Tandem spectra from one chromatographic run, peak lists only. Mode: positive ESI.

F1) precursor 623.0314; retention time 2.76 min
strong (>30%): 623.032 540.006 477.991 393.971
medium (5-30%): 558.018 475.995 413.978 455.988 415.973 331.955 351.961 289.943 269.937 291.939

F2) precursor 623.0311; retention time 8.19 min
strong (>30%): 623.032 540.007 477.988 393.970 475.993
medium (5-30%): 558.017 413.977 331.955 455.988 289.943 415.972 351.961 269.937 125.991

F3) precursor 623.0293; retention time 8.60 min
strong (>30%): 623.031 540.007 477.990 393.970
medium (5-30%): 475.993 331.955 558.017 455.989 413.978 415.973 351.961 291.939 333.951 353.959

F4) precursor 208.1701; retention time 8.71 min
strong (>30%): 169.076 193.077
medium (5-30%): 167.062

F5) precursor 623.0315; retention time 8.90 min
strong (>30%): 623.031 540.006 477.990 393.971 331.954
medium (5-30%): 475.995 455.987 558.018 413.976 415.974 289.943 351.959 291.939 541.009

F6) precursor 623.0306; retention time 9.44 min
strong (>30%): 623.031 540.007 393.971 477.990
medium (5-30%): 455.987 475.994 331.953 413.978 558.016 415.972 351.961 289.943 329.957 125.992

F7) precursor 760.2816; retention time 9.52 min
strong (>30%): 311.258 760.282 155.011
medium (5-30%): 312.261 237.221 98.984 234.977 291.003 211.036 309.014
weak (<5%): 219.210

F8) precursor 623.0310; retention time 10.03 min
strong (>30%): 623.031 540.006 477.990 393.971 299.259 475.994
medium (5-30%): 558.015 455.987 331.953 155.011 413.977 415.972 351.961 289.944

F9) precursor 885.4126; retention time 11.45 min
strong (>30%): 885.413
medium (5-30%): 608.287 580.292 503.132 485.121 609.290 883.416
weak (<5%): 581.296 695.319 667.321 486.124 112.075 504.135 393.220

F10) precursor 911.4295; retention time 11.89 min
strong (>30%): 911.426
medium (5-30%): 634.302 503.131 606.307 485.120 909.427 635.305
weak (<5%): 607.308 721.336 693.337 504.135 112.076 419.236 486.124

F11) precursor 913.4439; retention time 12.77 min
strong (>30%): 913.443
medium (5-30%): 636.317 503.132 485.120 608.323 911.443 637.321
weak (<5%): 723.349 504.134 609.325 695.355 486.122 112.076 724.353

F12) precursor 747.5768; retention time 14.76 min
strong (>30%): 385.283
medium (5-30%): 386.286 387.297

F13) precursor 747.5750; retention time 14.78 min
strong (>30%): 385.282
medium (5-30%): 386.286 387.297

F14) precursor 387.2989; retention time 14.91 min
strong (>30%): 387.298 385.283

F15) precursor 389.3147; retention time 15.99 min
strong (>30%): 389.314
medium (5-30%): 387.299 166.088
weak (<5%): 120.082

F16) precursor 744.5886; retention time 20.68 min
strong (>30%): 744.586 115.086
medium (5-30%): 70.065 197.082
weak (<5%): 81.070

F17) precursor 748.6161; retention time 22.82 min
strong (>30%): 115.086 748.615
medium (5-30%): 746.570 70.065
weak (<5%): 141.065

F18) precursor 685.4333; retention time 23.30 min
strong (>30%): 685.435
medium (5-30%): 115.087
weak (<5%): 70.065

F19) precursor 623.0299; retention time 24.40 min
strong (>30%): 623.032 540.006 393.971 477.990 475.995
medium (5-30%): 455.990 331.954 558.018 413.977 415.973 289.944 351.959 125.991 269.937

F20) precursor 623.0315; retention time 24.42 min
strong (>30%): 623.032 540.007 477.990 393.970
medium (5-30%): 558.018 455.987 331.953 475.994 415.972 413.977 351.961 125.992 289.943 269.937

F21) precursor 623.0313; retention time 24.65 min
strong (>30%): 623.032 540.006 477.990 393.970 475.993
medium (5-30%): 558.016 455.987 415.972 413.978 331.955 351.961 289.945 269.938 291.939

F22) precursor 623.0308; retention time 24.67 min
strong (>30%): 623.033 540.005 393.972 477.990
medium (5-30%): 558.017 475.994 415.973 455.988 331.954 413.978 289.942 351.961 125.991 290.926

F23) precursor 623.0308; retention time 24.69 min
strong (>30%): 623.032 540.006 477.990 393.972 475.993 331.955 413.976
medium (5-30%): 415.974 455.987 558.018 289.944 351.961 125.991 290.927

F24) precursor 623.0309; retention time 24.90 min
strong (>30%): 623.032 540.006 393.971 477.990 455.987 558.016 331.955
medium (5-30%): 415.974 475.993 413.978 351.961 289.944 353.958 269.938

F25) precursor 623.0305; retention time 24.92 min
strong (>30%): 623.032 540.007 393.971 477.990 475.994 455.987
medium (5-30%): 558.018 331.954 413.978 289.944 415.973 351.960 125.992 373.963

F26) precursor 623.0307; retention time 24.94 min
strong (>30%): 623.031 540.007 477.989 393.971 475.994
medium (5-30%): 455.987 558.016 413.977 331.955 351.960 415.972 289.943 125.992 269.938

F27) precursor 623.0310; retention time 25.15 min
strong (>30%): 623.030 540.007 393.969 477.990 413.977 558.017 475.993 331.953
medium (5-30%): 415.971 455.988 289.945 290.929 351.961 269.937

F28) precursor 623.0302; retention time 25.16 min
strong (>30%): 623.030 540.007 477.989 393.971 455.990 475.993 413.976
medium (5-30%): 558.015 351.960 331.952 125.991

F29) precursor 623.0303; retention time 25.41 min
strong (>30%): 623.031 540.006 393.972 477.990 558.020
medium (5-30%): 475.994 351.959 455.990 413.978 331.953 415.971 269.937 289.943

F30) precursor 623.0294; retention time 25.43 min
strong (>30%): 623.032 540.006 477.988 393.970 558.015 331.955
medium (5-30%): 455.987 413.976 475.992 351.959

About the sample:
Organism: Vibrio coralliilyticus
Acquired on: impact II
Sample: extract: fresh (wet) material; material: bacterial culture from coral isolate
MassIVE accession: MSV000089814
